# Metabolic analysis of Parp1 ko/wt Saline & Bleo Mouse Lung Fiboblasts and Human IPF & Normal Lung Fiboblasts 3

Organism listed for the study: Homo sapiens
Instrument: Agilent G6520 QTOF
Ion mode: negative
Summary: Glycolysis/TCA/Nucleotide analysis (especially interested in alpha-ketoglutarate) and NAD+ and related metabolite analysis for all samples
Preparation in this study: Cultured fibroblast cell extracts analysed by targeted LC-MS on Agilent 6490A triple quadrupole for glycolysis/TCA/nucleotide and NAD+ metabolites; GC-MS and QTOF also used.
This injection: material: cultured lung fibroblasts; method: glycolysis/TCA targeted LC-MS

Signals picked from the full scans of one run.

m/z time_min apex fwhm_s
999.023 4.83 7.0e2 20
312.908 4.83 6.9e2 19
298.999 4.84 6.8e2 7
299.004 4.86 7.5e2 10
232.923 4.88 7.7e2 34
213.184 4.88 5.7e2 7
325.019 4.88 5.3e2 12
265.149 4.88 4.8e2 18
279.232 4.91 4.9e2 29
417.072 4.93 8.4e2 48
286.101 4.93 6.1e2 21
357.932 4.93 6.0e2 16
984.994 4.93 5.9e2 12
332.916 4.96 6.0e2 58
197.805 4.96 5.1e2 17
380.980 4.96 4.7e2 9
225.082 4.98 5.5e2 9
269.241 4.99 9.4e2 18
213.185 4.99 6.0e2 34
429.121 4.99 4.9e2 13
709.941 4.99 4.8e2 34
176.989 5.01 8.0e2 17
118.971 5.01 5.1e2 10
194.904 5.01 4.7e2 7
305.020 5.03 8.4e2 13
305.249 5.03 6.7e2 17
134.045 5.03 5.1e2 11
828.987 5.03 5.0e2 45
269.237 5.04 7.4e2 7
316.061 5.04 5.7e2 10
593.974 5.04 5.6e2 51
185.154 5.06 4.6e2 19
210.932 5.08 1.1e3 21
345.087 5.08 8.2e2 69
311.165 5.08 5.5e2 6
910.000 5.08 4.8e2 7
138.019 5.09 6.0e2 39
92.927 5.11 5.1e2 38
286.908 5.11 4.8e2 11
151.042 5.11 4.8e2 10
250.040 5.13 5.7e2 14
354.854 5.13 4.8e2 11
150.935 5.13 4.6e2 8
276.045 5.14 7.3e2 18
136.892 5.16 1.0e3 23
299.004 5.18 6.7e2 11
211.066 5.18 6.6e2 29
365.027 5.18 4.9e2 28
449.097 5.19 6.7e2 18
313.041 5.19 4.6e2 10
242.174 5.21 6.5e2 6
293.177 5.21 6.3e2 56
262.062 5.21 5.6e2 30
417.069 5.21 5.3e2 7
257.925 5.21 5.1e2 4
603.956 5.24 7.7e2 68
249.974 5.24 6.6e2 19
299.255 5.24 5.3e2 24
340.993 5.24 5.2e2 11
1005.006 5.24 4.9e2 40
151.052 5.24 4.7e2 15
235.181 5.26 9.1e2 30
298.999 5.29 8.7e2 6
279.231 5.31 6.0e2 12
176.987 5.32 8.5e2 32
347.010 5.32 7.4e2 51
312.906 5.36 9.1e2 17
194.906 5.37 5.8e2 23
435.082 5.39 1.1e3 79
271.157 5.39 6.0e2 8
707.996 5.39 4.8e2 14
325.017 5.39 4.8e2 12
311.169 5.41 6.3e2 49
180.998 5.44 4.6e2 16
312.909 5.46 7.0e2 11
262.064 5.46 6.3e2 13
138.017 5.46 5.8e2 19
276.048 5.46 5.1e2 12
225.081 5.46 4.8e2 9
968.996 5.47 7.8e2 36
271.086 5.47 6.9e2 25
796.019 5.49 9.0e2 75
265.148 5.49 6.4e2 13
250.037 5.49 5.1e2 14
989.018 5.49 4.5e2 9
174.989 5.51 8.8e2 20
253.214 5.51 8.5e2 10
417.070 5.51 6.5e2 20
150.931 5.51 6.3e2 21
235.178 5.52 9.7e2 12
269.237 5.52 4.6e2 8
305.021 5.54 9.2e2 6
223.021 5.54 7.5e2 46
150.935 5.54 5.7e2 41
185.152 5.56 4.7e2 24
340.999 5.57 5.3e2 7
232.922 5.59 7.0e2 14
316.057 5.59 6.0e2 15
299.003 5.61 8.7e2 33
365.029 5.61 6.2e2 26
423.088 5.61 4.8e2 7
271.155 5.61 4.5e2 6
312.907 5.64 6.8e2 13
757.977 5.66 7.6e2 34
171.101 5.66 4.9e2 14
257.925 5.66 4.6e2 10
235.181 5.67 8.3e2 4
136.890 5.67 6.0e2 15
136.935 5.67 5.6e2 6
449.095 5.67 5.4e2 14
151.051 5.67 5.0e2 14
279.230 5.67 4.7e2 13
209.068 5.69 9.8e2 36
176.989 5.69 8.7e2 9
969.008 5.69 5.8e2 8
1176.234 5.69 5.8e2 33
177.044 5.69 5.6e2 11
194.904 5.71 7.3e2 33
183.006 5.71 5.3e2 17
311.163 5.72 7.0e2 20
223.020 5.74 9.5e2 37
282.248 5.74 4.6e2 17
271.083 5.77 6.3e2 13
136.892 5.77 6.1e2 14
725.520 5.77 4.7e2 6
232.921 5.79 7.4e2 9
249.972 5.79 6.2e2 13
253.217 5.81 9.8e2 73
269.247 5.81 8.3e2 9
305.017 5.82 7.7e2 21
279.231 5.82 5.3e2 21
435.081 5.84 1.1e3 43
312.907 5.84 7.2e2 13
286.099 5.84 6.6e2 17
177.043 5.84 6.5e2 12
262.062 5.84 5.0e2 14
171.101 5.85 5.9e2 5
828.993 5.85 5.0e2 8
449.102 5.89 5.2e2 31
113.021 5.89 5.0e2 48
715.972 5.90 8.0e2 80
999.014 5.90 7.1e2 68
257.927 5.90 5.1e2 11
305.251 5.90 4.7e2 8
262.059 5.92 6.2e2 12
340.997 5.92 5.7e2 13
994.030 5.92 5.3e2 26
345.007 5.92 5.2e2 16
469.944 5.92 5.1e2 46
249.974 5.92 5.0e2 9
271.086 5.94 7.3e2 14
225.077 5.94 6.1e2 25
152.936 5.94 5.6e2 35
185.156 5.94 5.0e2 6
225.081 5.95 5.2e2 13
230.983 5.95 4.5e2 13
312.910 5.97 9.1e2 6
232.925 5.97 7.9e2 25
183.006 5.97 7.0e2 10
250.041 5.97 6.1e2 16
329.092 5.97 5.0e2 41
311.168 5.99 6.5e2 7
709.937 6.00 5.2e2 8
265.150 6.00 4.5e2 6
423.086 6.02 5.3e2 14
314.905 6.02 5.2e2 38
174.992 6.04 7.1e2 7
199.168 6.05 8.0e2 21
481.963 6.05 5.6e2 20
897.017 6.07 7.0e2 40
177.038 6.09 7.1e2 5
380.989 6.09 5.2e2 16
276.048 6.09 5.0e2 10
715.967 6.10 8.4e2 9
299.005 6.10 7.6e2 7
232.920 6.12 9.5e2 10
293.175 6.15 7.3e2 16
828.984 6.15 6.6e2 59
257.926 6.15 5.6e2 10
242.175 6.15 5.3e2 11
388.816 6.17 5.4e2 9
271.084 6.19 8.8e2 31
209.067 6.19 7.6e2 7
129.091 6.20 7.1e2 44
276.928 6.20 5.9e2 27
183.003 6.22 6.5e2 14
593.977 6.22 5.7e2 20
187.095 6.22 5.5e2 8
142.021 6.22 5.3e2 15
469.943 6.22 4.7e2 14
265.148 6.24 5.3e2 12
1005.976 6.25 1.1e3 8
715.971 6.25 8.1e2 29
271.153 6.25 5.0e2 4
312.906 6.27 8.4e2 18
194.905 6.27 6.1e2 20
136.891 6.27 5.5e2 18
897.016 6.29 6.9e2 20
232.924 6.29 6.7e2 16
693.970 6.30 9.6e2 165
305.018 6.30 8.7e2 29
262.063 6.30 7.8e2 26
365.030 6.30 5.4e2 35
185.153 6.30 5.1e2 7
1080.014 6.30 5.0e2 20
858.985 6.30 4.8e2 7
357.929 6.32 7.6e2 88
994.023 6.32 6.0e2 35
176.988 6.34 1.0e3 48
1046.005 6.34 8.2e2 176
171.101 6.34 6.6e2 8
417.070 6.35 8.5e2 49
316.062 6.35 7.1e2 44
603.959 6.35 6.7e2 33
129.089 6.35 5.6e2 10
325.013 6.35 4.8e2 13
197.806 6.35 4.5e2 25
269.247 6.39 7.7e2 31
293.180 6.39 4.7e2 6
1031.013 6.40 1.1e3 26
968.998 6.40 9.0e2 72
332.914 6.40 6.4e2 21
130.994 6.40 5.3e2 14
423.091 6.40 4.9e2 21
345.007 6.40 4.7e2 23
469.942 6.42 5.6e2 40
171.100 6.48 6.1e2 6
151.050 6.50 6.7e2 22
249.972 6.52 7.6e2 49
999.017 6.53 6.7e2 49
709.938 6.53 5.2e2 55
858.972 6.53 4.6e2 22
174.991 6.55 8.2e2 28
286.106 6.55 5.5e2 16
115.039 6.55 5.4e2 14
253.216 6.57 1.1e3 13
305.247 6.57 6.1e2 33
882.997 6.57 5.7e2 8
152.933 6.57 4.8e2 23
259.920 6.57 4.7e2 39
339.026 6.58 6.5e2 8
124.991 6.58 4.8e2 18
1062.027 6.60 7.5e2 5
340.991 6.60 6.4e2 4
897.019 6.60 5.6e2 14
279.233 6.60 5.6e2 28
181.001 6.60 4.8e2 11
345.088 6.62 8.1e2 33
715.978 6.62 7.4e2 12
209.069 6.62 7.0e2 12
293.175 6.63 6.0e2 16
380.993 6.63 4.5e2 7
435.083 6.68 1.1e3 130
312.909 6.68 1.1e3 28
417.072 6.68 8.7e2 20
116.073 6.68 6.0e2 14
177.041 6.70 7.4e2 45
92.928 6.70 5.0e2 46
199.170 6.72 6.5e2 53
232.925 6.73 9.7e2 41
130.086 6.73 7.8e2 20
271.089 6.73 5.7e2 8
171.102 6.73 5.4e2 14
481.963 6.73 5.2e2 46
242.176 6.73 4.8e2 10
276.054 6.73 4.7e2 6
1006.978 6.75 5.5e2 125
994.034 6.75 5.4e2 24
176.990 6.77 8.0e2 10
299.000 6.77 6.9e2 29
311.168 6.77 6.4e2 42
209.072 6.77 5.9e2 6
262.063 6.78 7.0e2 14
257.923 6.80 5.7e2 12
276.931 6.82 4.8e2 24
138.019 6.85 8.2e2 10
593.974 6.85 5.4e2 46
757.983 6.85 4.5e2 7
305.018 6.87 9.9e2 78
365.028 6.87 6.5e2 14
225.075 6.88 5.6e2 12
152.931 6.90 6.3e2 26
249.977 6.90 6.1e2 7
250.039 6.90 5.9e2 30
329.090 6.90 5.8e2 7
269.245 6.93 6.1e2 33
113.021 6.93 5.2e2 44
365.024 6.93 5.2e2 9
312.906 6.95 9.6e2 58
969.010 6.95 6.6e2 11
118.969 6.95 6.5e2 7
603.962 6.95 5.7e2 8
757.973 6.97 5.0e2 6
985.005 6.97 5.0e2 10
257.922 6.97 4.6e2 11
130.087 6.98 6.1e2 10
293.175 6.98 5.8e2 17
134.044 6.98 4.9e2 11
263.048 7.01 1.1e3 8
211.061 7.01 5.6e2 11
340.992 7.01 5.2e2 5
1010.018 7.01 5.1e2 6
223.021 7.03 1.0e3 29
274.054 7.03 9.7e2 16
796.030 7.03 5.8e2 6
286.101 7.03 5.7e2 26
325.019 7.03 5.1e2 13
258.982 7.03 4.7e2 14
174.989 7.05 8.0e2 29
150.933 7.05 6.4e2 35
332.915 7.06 6.6e2 29
380.986 7.06 5.5e2 12
692.969 7.06 5.2e2 16
1080.006 7.06 4.5e2 40
325.013 7.08 5.0e2 10
262.059 7.10 6.4e2 21
305.246 7.10 5.5e2 6
1062.015 7.13 8.7e2 14
265.148 7.13 6.8e2 5
332.912 7.13 5.9e2 11
181.004 7.13 4.8e2 13
177.039 7.15 7.5e2 16
449.093 7.15 6.8e2 11
152.936 7.15 6.8e2 11
387.017 7.15 5.9e2 21
345.007 7.15 5.6e2 8
150.937 7.16 7.2e2 6
449.097 7.16 7.0e2 45
345.087 7.16 6.4e2 11
242.178 7.16 6.4e2 18
185.154 7.18 6.5e2 12
194.903 7.18 6.4e2 29
135.034 7.21 6.8e2 28
257.927 7.21 6.0e2 15
225.080 7.26 6.8e2 85
757.975 7.26 6.8e2 11
249.973 7.26 6.7e2 55
1010.022 7.26 4.7e2 42
423.091 7.26 4.6e2 18
978.977 7.28 1.1e3 126
796.017 7.30 1.2e3 12
715.971 7.30 1.1e3 91
897.017 7.30 1.0e3 51
1176.233 7.30 9.6e2 14
999.015 7.30 9.1e2 38
593.977 7.30 7.7e2 55
969.003 7.30 7.2e2 22
469.943 7.30 7.0e2 44
757.984 7.30 6.8e2 21
828.988 7.30 6.7e2 111
194.907 7.30 6.7e2 11
1034.992 7.30 6.3e2 31
989.014 7.30 5.7e2 10
692.977 7.30 5.1e2 5
337.230 7.30 4.9e2 7
1005.009 7.30 4.9e2 43
866.998 7.30 4.5e2 21
245.044 7.31 7.0e2 5
250.037 7.31 6.5e2 32
347.010 7.33 5.7e2 32
185.153 7.33 5.5e2 11
340.996 7.33 5.4e2 24
336.899 7.33 4.6e2 17
269.243 7.35 7.7e2 5
316.064 7.35 5.2e2 15
152.933 7.38 7.2e2 13
174.988 7.38 6.4e2 7
265.150 7.38 4.9e2 9
177.041 7.40 7.3e2 25
314.905 7.40 6.6e2 14
709.942 7.40 6.5e2 38
262.060 7.40 4.9e2 9
286.106 7.40 4.8e2 21
305.246 7.40 4.5e2 21
263.055 7.41 1.1e3 34
199.168 7.41 7.0e2 11
997.270 7.41 5.1e2 13
1007.998 7.43 9.9e2 133
242.176 7.43 8.8e2 17
265.012 7.43 4.5e2 8
171.101 7.45 6.4e2 27
257.923 7.46 5.8e2 21
365.027 7.46 5.2e2 15
332.914 7.48 7.1e2 8
968.998 7.50 7.5e2 104
211.064 7.50 6.7e2 27
387.014 7.50 6.0e2 7
984.988 7.50 5.0e2 8
293.180 7.51 5.8e2 16
152.936 7.51 5.2e2 14
271.085 7.53 6.7e2 37
994.030 7.53 5.6e2 99
258.985 7.53 4.7e2 9
388.821 7.55 4.8e2 7
982.305 7.55 4.6e2 7
286.101 7.56 5.5e2 12
469.363 7.56 5.5e2 29
444.968 7.56 4.6e2 17
199.171 7.58 7.6e2 6
130.084 7.58 4.9e2 9
